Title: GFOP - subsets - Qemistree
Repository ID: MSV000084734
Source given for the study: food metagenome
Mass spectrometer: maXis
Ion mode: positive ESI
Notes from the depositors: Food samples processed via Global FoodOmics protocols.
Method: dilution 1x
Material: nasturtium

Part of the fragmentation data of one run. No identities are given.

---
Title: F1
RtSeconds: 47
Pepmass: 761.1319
data:
- [352.0826, 100]
- [353.0870, 13]
- [168.0486, 10]
- [185.0404, 8]
- [354.0805, 6]
- [190.0301, 4]

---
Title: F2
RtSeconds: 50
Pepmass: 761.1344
data:
- [352.0824, 100]
- [353.0838, 21]
- [185.0418, 11]
- [168.0508, 7]
- [354.0882, 6]
- [190.0305, 5]
- [413.0880, 5]
- [359.0584, 5]

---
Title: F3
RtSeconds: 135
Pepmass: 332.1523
data:
- [149.0604, 100]
- [105.0326, 17]
- [150.0616, 12]
- [163.0365, 5]

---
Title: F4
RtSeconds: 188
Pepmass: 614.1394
data:
- [271.0605, 100]
- [121.0289, 40]
- [272.0638, 26]
- [293.0387, 21]
- [289.0677, 17]
- [399.0368, 14]
- [595.1708, 10]
- [287.0542, 10]
- [471.0587, 9]
- [489.0699, 9]
- [347.0950, 8]
- [337.1060, 8]
- [387.0411, 7]
- [411.0397, 5]
- [311.0497, 5]

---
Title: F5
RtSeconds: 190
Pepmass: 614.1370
data:
- [271.0603, 100]
- [121.0280, 25]
- [289.0684, 17]
- [347.0917, 15]
- [471.0559, 12]
- [293.0468, 11]
- [399.0389, 9]
- [272.0631, 8]
- [489.0706, 8]
- [387.0416, 6]
- [400.0374, 6]
- [363.0484, 5]
- [287.0567, 5]

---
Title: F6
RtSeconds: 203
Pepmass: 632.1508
data:
- [347.0947, 100]
- [622.0292, 20]
- [348.0981, 15]
- [311.0510, 12]
- [121.0292, 11]
- [293.0374, 10]
- [473.1115, 9]
- [363.0585, 8]
- [289.0713, 8]
- [381.0692, 7]
- [145.0501, 4]
- [329.0774, 4]
- [310.0442, 4]
- [271.0627, 4]

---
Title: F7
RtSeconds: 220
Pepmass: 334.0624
data:
- [287.0545, 100]
- [149.0588, 42]
- [288.0606, 21]
- [234.9882, 17]
- [105.0334, 17]
- [153.0188, 9]
- [176.9850, 7]
- [216.9793, 7]
- [277.0055, 6]
- [158.9752, 5]
- [186.9670, 5]
- [312.9911, 4]

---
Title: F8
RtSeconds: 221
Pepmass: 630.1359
data:
- [347.0952, 100]
- [287.0545, 24]
- [381.0698, 18]
- [363.0605, 15]
- [237.0288, 11]
- [145.0494, 8]
- [219.0170, 7]
- [348.0976, 6]
- [308.0312, 6]
- [127.0389, 6]
- [361.0272, 4]
- [288.0589, 4]

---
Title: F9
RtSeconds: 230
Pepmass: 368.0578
data:
- [287.0551, 100]
- [361.0258, 17]
- [288.0573, 14]
- [237.0280, 12]
- [219.0168, 9]
- [225.0104, 5]

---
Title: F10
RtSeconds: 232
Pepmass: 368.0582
data:
- [287.0546, 100]
- [237.0260, 17]
- [361.0229, 13]
- [288.0609, 10]
- [219.0173, 6]
- [297.0315, 6]
- [98.9766, 6]
- [170.9988, 4]

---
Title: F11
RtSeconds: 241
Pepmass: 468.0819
data:
- [379.0333, 100]
- [361.0239, 66]
- [287.0554, 49]
- [309.0368, 38]
- [308.0270, 33]
- [380.0385, 21]
- [343.0113, 21]
- [362.0282, 13]
- [288.0585, 12]
- [185.0413, 7]
- [287.1961, 7]
- [325.0033, 5]
- [97.0289, 5]
- [310.0378, 5]

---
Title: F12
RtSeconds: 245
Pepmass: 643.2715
data:
- [643.2734, 100]
- [577.2473, 18]
- [602.0233, 7]
- [363.0560, 6]
- [269.1896, 6]
- [145.0493, 6]
- [287.2022, 5]
- [577.7515, 5]
- [381.0713, 5]
- [553.2352, 4]

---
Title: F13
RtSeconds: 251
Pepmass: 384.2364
data:
- [205.1312, 100]
- [183.1489, 43]
- [178.1199, 28]
- [156.1381, 21]
- [203.1146, 8]
- [206.1338, 7]
- [184.1521, 6]
- [72.0813, 6]
- [89.0597, 4]
- [196.1336, 4]

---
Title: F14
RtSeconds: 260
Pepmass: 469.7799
data:
- [177.1128, 100]
- [133.0878, 93]
- [89.0597, 70]
- [251.0774, 45]
- [447.2349, 40]
- [240.1172, 36]
- [221.1413, 32]

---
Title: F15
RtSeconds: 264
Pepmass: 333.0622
data:
- [149.0591, 100]
- [105.0330, 26]
- [150.0624, 15]
- [331.2137, 5]
- [333.0656, 4]

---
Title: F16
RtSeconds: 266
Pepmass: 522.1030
data:
- [287.0544, 100]
- [147.0445, 57]
- [431.0286, 14]
- [271.0607, 14]
- [219.0176, 13]
- [337.1054, 12]
- [288.0589, 12]
- [237.0291, 8]
- [201.0058, 8]
- [347.0414, 8]
- [381.0656, 8]
- [257.0340, 7]
- [343.0273, 7]
- [323.0585, 7]
- [148.0442, 6]
- [295.0537, 6]
- [365.0563, 6]
- [165.0533, 5]
- [335.0509, 5]
- [305.0402, 5]
- [383.0688, 5]
- [243.0135, 4]
- [281.0352, 4]
- [261.0229, 4]
- [432.0317, 4]
- [139.0392, 4]

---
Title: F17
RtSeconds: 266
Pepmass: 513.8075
data:
- [287.0580, 100]
- [89.0598, 97]
- [147.0427, 95]
- [149.0602, 62]
- [177.1102, 57]
- [133.0845, 54]
- [193.1598, 39]

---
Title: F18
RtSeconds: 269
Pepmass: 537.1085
data:
- [287.0542, 100]
- [177.0543, 60]
- [288.0604, 17]
- [145.0277, 16]
- [147.0463, 14]
- [178.0569, 11]
- [158.9970, 9]
- [377.0533, 9]
- [201.0085, 9]
- [213.0031, 9]
- [395.0644, 8]
- [535.2891, 8]
- [289.0627, 7]
- [133.0869, 6]
- [219.0230, 6]
- [329.0533, 6]
- [337.1078, 5]
- [255.0228, 5]
- [261.0265, 5]
- [269.0324, 5]

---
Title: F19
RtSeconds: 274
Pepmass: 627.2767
data:
- [624.0352, 100]
- [287.0542, 40]
- [625.3773, 18]
- [625.0390, 17]
- [542.0120, 14]
- [177.0562, 11]
- [288.0599, 9]
- [555.1278, 9]
- [627.2819, 9]
- [573.1346, 8]
- [623.0347, 6]
- [560.0243, 6]
- [540.0096, 5]
- [255.2061, 5]
- [441.0914, 4]

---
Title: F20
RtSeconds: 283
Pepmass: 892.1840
data:
- [177.0546, 100]
- [565.1522, 98]
- [287.0562, 63]
- [609.1425, 63]
- [339.1079, 40]
- [851.2016, 28]
- [825.1631, 24]
- [867.1664, 19]
- [437.0810, 16]
- [361.0925, 16]
- [523.1387, 15]
- [321.0969, 14]
- [309.0344, 14]
- [852.1998, 13]
- [610.1481, 13]
- [395.0619, 11]
- [288.0563, 11]
- [581.1229, 11]
- [340.1102, 10]
- [557.1156, 9]
- [178.0539, 8]
- [809.1966, 8]
- [868.1817, 8]
- [566.1680, 8]
- [547.1503, 8]
- [335.0396, 8]
- [599.1232, 7]
- [413.0819, 7]
- [558.1278, 7]
- [591.1255, 7]
- [311.0422, 6]
- [567.1581, 6]
- [455.0857, 5]
- [826.1486, 5]
- [413.0467, 5]

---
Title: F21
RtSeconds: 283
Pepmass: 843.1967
data:
- [147.0434, 100]
- [287.0539, 41]
- [309.1002, 27]
- [148.0480, 12]
- [288.0575, 10]
- [165.0561, 8]
- [177.0540, 8]
- [291.0858, 7]

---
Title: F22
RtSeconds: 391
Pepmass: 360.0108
data:
- [163.0768, 100]
- [105.0324, 75]

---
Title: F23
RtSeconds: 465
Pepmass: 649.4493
data:
- [337.1048, 100]
- [649.4485, 83]
- [338.1076, 9]
- [229.1439, 7]
- [184.0727, 7]
- [615.3915, 5]

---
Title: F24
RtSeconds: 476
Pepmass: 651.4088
data:
- [337.1050, 100]
- [338.1091, 30]
- [229.1450, 14]
- [633.4003, 9]
- [634.3989, 8]
- [173.1187, 7]
- [335.2573, 6]
- [467.3735, 6]

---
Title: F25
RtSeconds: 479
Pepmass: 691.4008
data:
- [691.4030, 100]
- [519.2927, 16]
- [376.2462, 15]
- [413.1774, 13]
- [337.1085, 6]
- [520.2951, 6]
- [335.2577, 3]
- [377.2477, 3]
- [414.1841, 3]
- [109.1018, 2]

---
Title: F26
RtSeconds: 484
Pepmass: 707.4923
data:
- [707.4908, 100]
- [247.1998, 2]
- [184.0775, 2]
- [291.2303, 2]

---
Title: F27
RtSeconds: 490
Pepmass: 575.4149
data:
- [575.4134, 100]
- [575.2997, 3]

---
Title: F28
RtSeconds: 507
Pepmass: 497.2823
data:
- [497.2869, 100]
- [494.5658, 11]
- [495.5755, 5]
- [495.2889, 3]

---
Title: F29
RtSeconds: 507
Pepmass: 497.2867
data:
- [497.2856, 100]
- [494.5686, 12]
- [495.5693, 9]
- [495.2946, 4]

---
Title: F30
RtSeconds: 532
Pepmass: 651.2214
data:
- [337.1050, 100]
- [338.1094, 30]
- [573.2518, 15]
- [633.2731, 14]
- [574.2512, 6]
- [634.2761, 6]
- [601.2396, 5]
- [337.0385, 5]
